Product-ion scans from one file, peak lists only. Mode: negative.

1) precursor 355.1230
Large (> 33 %)	108.0258; 119.0521; 140.0102; 149.0432
Medium (8–33 %)	113.9963; 116.9661; 141.0096; 153.0137; 164.0104; 164.9459; 168.0222; 224.9657; 249.2091; 340.0372

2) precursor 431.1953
Large (> 33 %)	120.0558; 137.0303; 151.8761; 207.1412; 221.1336; 279.3416; 288.2172; 294.7405
Medium (8–33 %)	141.0774; 158.0605; 227.1333; 239.1257; 240.9795; 351.0964

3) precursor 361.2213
Large (> 33 %)	197.1220; 199.1351
Medium (8–33 %)	161.0958; 189.0561; 199.0408; 211.1412; 298.8022; 349.1078

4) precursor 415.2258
Large (> 33 %)	130.0924; 151.0164; 157.1348; 181.0604; 183.1468; 192.8267; 198.0334; 205.0184; 209.9231; 210.0836; 211.0379; 255.0311; 301.0107; 374.1203

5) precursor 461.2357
Large (> 33 %)	255.0312; 283.0257
Medium (8–33 %)	163.0055; 165.0201; 211.0396; 227.0345; 240.0370; 243.0685; 269.0472; 271.0619; 297.0453; 298.0465
Small (≤ 8 %)	151.0054; 239.0372

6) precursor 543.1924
Large (> 33 %)	243.0301; 271.0249; 285.0433; 299.0210; 300.0301; 314.0438
Medium (8–33 %)	255.0329; 257.0466; 270.0157
Small (≤ 8 %)	198.0402; 203.0373; 227.0381; 242.0233; 301.2070

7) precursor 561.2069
Large (> 33 %)	134.0394; 136.0190; 149.0610; 151.0403; 175.0042; 178.0275; 190.0296; 193.0496; 205.0508; 309.0747
Medium (8–33 %)	263.0685; 279.0638; 291.0645; 300.0270

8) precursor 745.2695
Large (> 33 %)	150.0325; 165.0566; 359.1515; 507.2079; 537.2215
Medium (8–33 %)	122.0487; 149.0221; 190.0682; 195.0704; 205.1237; 222.0972; 255.0267; 284.0343; 300.0383

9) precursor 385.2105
Large (> 33 %)	118.0541; 182.1634; 193.1728; 201.1116; 239.0921
Medium (8–33 %)	131.0854; 185.0551

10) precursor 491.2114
Large (> 33 %)	227.0350; 255.0316; 256.0367; 257.0367; 270.0160; 285.0410; 298.0116; 313.0373
Medium (8–33 %)	135.0468; 136.9871; 212.0535; 215.0354; 243.0416; 284.0348

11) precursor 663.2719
Large (> 33 %)	283.0263; 298.0485; 299.0556
Medium (8–33 %)	165.0206; 240.0484; 255.0320; 271.0613
Small (≤ 8 %)	149.9976; 243.0664

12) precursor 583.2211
Large (> 33 %)	150.0319; 165.0558
Medium (8–33 %)	122.0415; 149.0283; 268.0775; 324.1007; 326.1186; 327.0896; 339.0874; 342.1169; 461.1611
Small (≤ 8 %)	299.0553; 308.1027; 309.0866

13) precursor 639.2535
Large (> 33 %)	299.0209; 314.0444
Medium (8–33 %)	165.0204; 271.0254

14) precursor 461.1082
Large (> 33 %)	255.0316; 256.0331; 257.0370; 283.0253; 284.0281; 285.0315
Medium (8–33 %)	183.0496; 211.0375; 227.0351; 228.0391; 300.0565
Small (≤ 8 %)	161.9821; 298.0543; 299.0545

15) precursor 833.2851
Large (> 33 %)	300.0280
Medium (8–33 %)	271.0255; 595.1302
Small (≤ 8 %)	255.0306

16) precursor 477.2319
Large (> 33 %)	243.0322; 299.0232; 300.0293
Medium (8–33 %)	199.0407; 215.0408; 227.0337; 232.0383; 255.0294; 271.0271; 313.0350
Small (≤ 8 %)	151.0029; 217.0488; 231.0292; 285.0421

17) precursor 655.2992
Large (> 33 %)	185.0233
Medium (8–33 %)	118.0416; 119.0475; 134.0359; 141.0326; 193.0555
Small (≤ 8 %)	151.0486; 163.0439; 219.0669; 255.0325; 301.0303; 303.1193; 355.0696; 385.0817

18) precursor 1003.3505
Large (> 33 %)	284.0330
Medium (8–33 %)	283.0253; 603.1383; 621.1488
Small (≤ 8 %)	133.0377; 255.0298; 298.0487; 325.0444; 446.0879; 593.1569; 765.1959; 797.1946

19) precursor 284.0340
Large (> 33 %)	130.0899; 148.0190; 157.0362; 171.0582; 182.0345; 183.0483; 198.0403; 211.0504; 227.0375; 239.0392; 253.0388; 255.0307
Medium (8–33 %)	147.9895; 151.8224

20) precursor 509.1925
Large (> 33 %)	145.0800; 188.0842; 214.0993
Medium (8–33 %)	256.1183
Small (≤ 8 %)	170.0683; 190.0241; 226.0950; 244.1482; 252.0923; 272.0979; 279.0862; 295.1230; 345.1581; 360.1391

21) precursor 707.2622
Large (> 33 %)	283.0241; 299.0558
Medium (8–33 %)	165.0200; 271.0610; 298.0482
Small (≤ 8 %)	240.0427; 255.0312

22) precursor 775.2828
Large (> 33 %)	284.0338
Medium (8–33 %)	255.0298; 307.0240
Small (≤ 8 %)	151.0176; 227.0343; 298.0482; 299.0560; 561.1260

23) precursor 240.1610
Large (> 33 %)	198.0840

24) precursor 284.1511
Large (> 33 %)	128.1086; 130.0453; 132.0224; 183.0479; 269.2110
Medium (8–33 %)	154.0036; 182.0423; 228.0558

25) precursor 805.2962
Large (> 33 %)	165.0209; 180.0446; 195.0691; 314.0464
Medium (8–33 %)	151.0082; 193.0487; 210.0526; 225.0779; 271.0253; 299.0190; 337.0300; 402.1326; 417.1627; 595.2178

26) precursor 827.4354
Large (> 33 %)	299.0555
Medium (8–33 %)	165.0209; 271.0638; 283.0264; 298.0514
Small (≤ 8 %)	190.0239; 205.0482; 255.0342; 281.2463; 461.1893

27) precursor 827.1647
Large (> 33 %)	300.0279
Medium (8–33 %)	271.0248
Small (≤ 8 %)	255.0306; 637.1449

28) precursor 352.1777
Large (> 33 %)	130.0890
Small (≤ 8 %)	151.1237; 161.1897; 222.2388; 235.0516; 253.2173; 263.0853; 295.0704; 304.7924

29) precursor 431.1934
Large (> 33 %)	220.0677; 223.1156; 235.0986; 251.0807; 255.0324; 279.0759; 281.0954; 309.0905
Medium (8–33 %)	196.0698; 207.1457; 249.0681; 250.0757; 265.0664; 278.0740

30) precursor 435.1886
Large (> 33 %)	151.0745; 154.0739; 162.0368; 163.0469; 171.1154; 219.0544; 253.0905
